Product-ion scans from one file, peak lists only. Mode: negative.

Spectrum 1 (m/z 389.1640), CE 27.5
59.0126 <10>, 79.9562 <10>, 96.9589 <100>, 389.1636 <38>

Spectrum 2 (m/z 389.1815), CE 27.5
59.0125 <100>, 61.9869 <12>, 71.0126 <3>, 167.1069 <35>

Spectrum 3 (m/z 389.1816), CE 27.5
59.0125 <100>, 71.0126 <30>, 73.0282 <11>, 85.0283 <11>, 89.0231 <10>, 97.0647 <5>, 101.0233 <19>, 113.0232 <14>, 161.0446 <11>, 167.1068 <5>, 329.1601 <5>, 347.1699 <10>, 359.1505 <9>, 389.1809 <11>

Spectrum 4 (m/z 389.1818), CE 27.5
59.0125 <100>, 71.0126 <21>, 73.0282 <7>, 85.0283 <8>, 89.0232 <8>, 97.0647 <11>, 101.0232 <16>, 113.0234 <13>, 161.0448 <9>, 167.1069 <9>, 303.1826 <4>, 329.1619 <5>, 347.1711 <10>, 389.1811 <7>

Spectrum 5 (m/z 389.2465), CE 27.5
59.0125 <100>, 137.0937 <29>, 140.0857 <30>, 268.8902 <29>, 349.0775 <31>

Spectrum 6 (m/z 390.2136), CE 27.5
59.0125 <83>, 61.9871 <100>, 71.0125 <9>, 89.0233 <5>, 101.0233 <5>, 113.0235 <6>, 116.9268 <3>, 118.1105 <4>, 209.1161 <4>, 210.1210 <6>, 228.1305 <4>, 275.2323 <3>

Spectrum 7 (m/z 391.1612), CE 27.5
57.0332 <42>, 59.0125 <100>, 71.0125 <13>, 71.0489 <12>, 73.0282 <4>, 85.0283 <7>, 89.0232 <7>, 99.0440 <34>, 101.0233 <16>, 113.0233 <7>, 113.0596 <6>, 125.0231 <8>, 161.0444 <5>, 247.1184 <12>

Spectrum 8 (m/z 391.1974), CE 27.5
59.0125 <100>, 71.0126 <7>, 89.0233 <5>, 101.0232 <5>, 113.0233 <4>

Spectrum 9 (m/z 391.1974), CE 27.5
59.0125 <100>, 71.0125 <21>, 73.0281 <12>, 83.0125 <4>, 85.0281 <7>, 89.0231 <12>, 101.0232 <16>, 113.0233 <14>, 119.0336 <4>, 161.0446 <5>, 187.1331 <7>, 331.1760 <8>, 349.1863 <15>

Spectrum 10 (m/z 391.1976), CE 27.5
57.0333 <22>, 59.0125 <100>, 71.0125 <12>, 85.0282 <5>, 89.0232 <6>, 99.0440 <14>, 101.0232 <12>, 113.0233 <5>, 125.0235 <5>, 161.0448 <5>, 247.1177 <5>, 331.1763 <4>

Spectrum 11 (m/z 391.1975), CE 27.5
59.0125 <100>, 71.0125 <10>, 85.0284 <4>, 89.0232 <8>, 101.0233 <6>, 113.0233 <3>

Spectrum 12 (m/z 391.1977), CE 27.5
59.0125 <100>, 71.0125 <17>, 73.0281 <4>, 85.0283 <5>, 89.0232 <9>, 101.0232 <13>, 113.0233 <7>, 119.0340 <3>, 161.0446 <5>, 331.1759 <4>, 349.1872 <5>, 391.1964 <3>

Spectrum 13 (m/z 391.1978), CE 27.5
59.0126 <100>, 71.0126 <24>, 73.0283 <14>, 83.0126 <5>, 85.0282 <5>, 89.0233 <10>, 101.0233 <15>, 113.0233 <12>, 119.0339 <4>, 161.0445 <5>, 331.1768 <4>, 349.1877 <7>

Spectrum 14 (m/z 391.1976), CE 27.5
59.0126 <100>, 71.0127 <21>, 73.0282 <6>, 85.0283 <9>, 89.0231 <9>, 101.0229 <16>, 113.0233 <8>, 119.0338 <5>, 161.0444 <7>, 187.1323 <4>, 311.0771 <9>, 331.1769 <5>, 349.1862 <11>, 391.1943 <4>

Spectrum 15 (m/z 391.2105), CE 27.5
59.0125 <100>, 96.9589 <16>, 111.0802 <8>, 119.0856 <11>, 137.0962 <26>, 171.1019 <50>, 185.1176 <11>, 193.0840 <16>, 197.1179 <17>, 207.0998 <50>, 219.0994 <15>, 291.1975 <23>, 309.2067 <54>, 313.1781 <46>

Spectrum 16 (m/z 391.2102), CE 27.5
59.0125 <96>, 119.0854 <22>, 137.0961 <46>, 171.1017 <100>, 185.1177 <19>, 193.0841 <18>, 207.0996 <99>, 219.0996 <9>, 273.1855 <10>, 291.1967 <28>, 309.2068 <91>, 310.2101 <12>, 313.1782 <87>, 314.1825 <12>

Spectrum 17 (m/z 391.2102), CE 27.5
59.0125 <100>, 61.9870 <11>, 69.9828 <22>, 71.0125 <10>, 193.0842 <7>, 222.0862 <29>, 223.0947 <12>, 236.1030 <17>, 262.1194 <8>, 282.0958 <17>, 296.1113 <5>, 309.2076 <21>, 313.1785 <11>, 331.1900 <35>

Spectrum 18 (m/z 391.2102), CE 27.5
59.0125 <48>, 71.0124 <5>, 139.0756 <5>, 153.1274 <5>, 209.1156 <5>, 219.0998 <9>, 248.1021 <4>, 249.1083 <5>, 253.1054 <9>, 291.1964 <15>, 309.2070 <43>, 331.1887 <100>, 332.1914 <9>, 363.1667 <7>

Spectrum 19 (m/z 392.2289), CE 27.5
59.0125 <31>, 61.9870 <100>, 74.0736 <3>, 127.1185 <4>, 132.9609 <4>, 157.8382 <3>, 193.1830 <4>, 222.2071 <4>

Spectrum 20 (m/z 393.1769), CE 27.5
57.0333 <58>, 59.0126 <100>, 71.0127 <18>, 71.0490 <29>, 73.0284 <5>, 85.0283 <9>, 96.9588 <9>, 99.0441 <46>, 101.0233 <27>, 113.0232 <10>, 113.0598 <10>, 125.0237 <12>, 161.0444 <8>, 249.1347 <23>

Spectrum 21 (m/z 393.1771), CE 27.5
57.0333 <100>, 59.0126 <95>, 71.0126 <28>, 73.0282 <9>, 83.0123 <5>, 85.0282 <11>, 89.0230 <5>, 99.0440 <65>, 101.0233 <39>, 113.0235 <12>, 125.0235 <21>, 161.0447 <7>, 190.0504 <16>, 249.1342 <36>

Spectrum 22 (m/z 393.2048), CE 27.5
59.0125 <7>, 78.9578 <77>, 96.9683 <5>, 152.9949 <100>, 393.2038 <8>

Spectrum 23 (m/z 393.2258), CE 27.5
59.0125 <14>, 61.9870 <30>, 71.0488 <5>, 171.1020 <5>, 207.0989 <3>, 221.1159 <5>, 249.1105 <8>, 311.2226 <100>, 312.2260 <11>, 331.1891 <8>, 333.2045 <70>, 334.2072 <7>

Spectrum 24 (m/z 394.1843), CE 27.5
61.9870 <100>, 394.1853 <3>

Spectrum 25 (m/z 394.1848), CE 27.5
61.9871 <100>, 394.1861 <3>

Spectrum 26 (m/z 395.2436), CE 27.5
78.9578 <67>, 96.9684 <5>, 152.9949 <100>, 277.2172 <96>, 278.2209 <9>

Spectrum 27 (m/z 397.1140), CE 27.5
59.0125 <9>, 71.0128 <3>, 96.9590 <3>, 134.0364 <39>, 137.0234 <8>, 149.0598 <13>, 160.0163 <3>, 175.0395 <7>, 178.0263 <25>, 191.1069 <15>, 193.0499 <100>, 194.0534 <6>

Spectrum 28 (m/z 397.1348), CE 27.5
59.0125 <100>, 71.0125 <97>, 73.0282 <20>, 85.0282 <19>, 87.0074 <20>, 89.0232 <72>, 97.0282 <18>, 101.0232 <75>, 113.0233 <31>, 119.0339 <27>, 125.0235 <24>, 161.0447 <16>, 235.0818 <24>, 397.1349 <82>

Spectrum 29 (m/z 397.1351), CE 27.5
59.0125 <100>, 61.9870 <27>, 71.0126 <91>, 73.0282 <20>, 85.0283 <20>, 87.0075 <19>, 89.0232 <74>, 97.0283 <16>, 101.0232 <68>, 113.0235 <30>, 119.0341 <22>, 125.0232 <17>, 235.0821 <22>, 397.1352 <66>

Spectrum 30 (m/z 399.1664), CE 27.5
59.0126 <21>, 71.0126 <41>, 73.0283 <9>, 83.0127 <4>, 85.0283 <18>, 89.0232 <12>, 101.0233 <21>, 113.0233 <18>, 119.0341 <4>, 121.0649 <11>, 137.0963 <100>, 138.0999 <6>, 161.0447 <16>, 399.1653 <5>

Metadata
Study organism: Opuntia dillenii
Acquired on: Q Exactive
Dataset: Reference metabolome of Opuntia dillenii, several tissues, redundant spectra removed
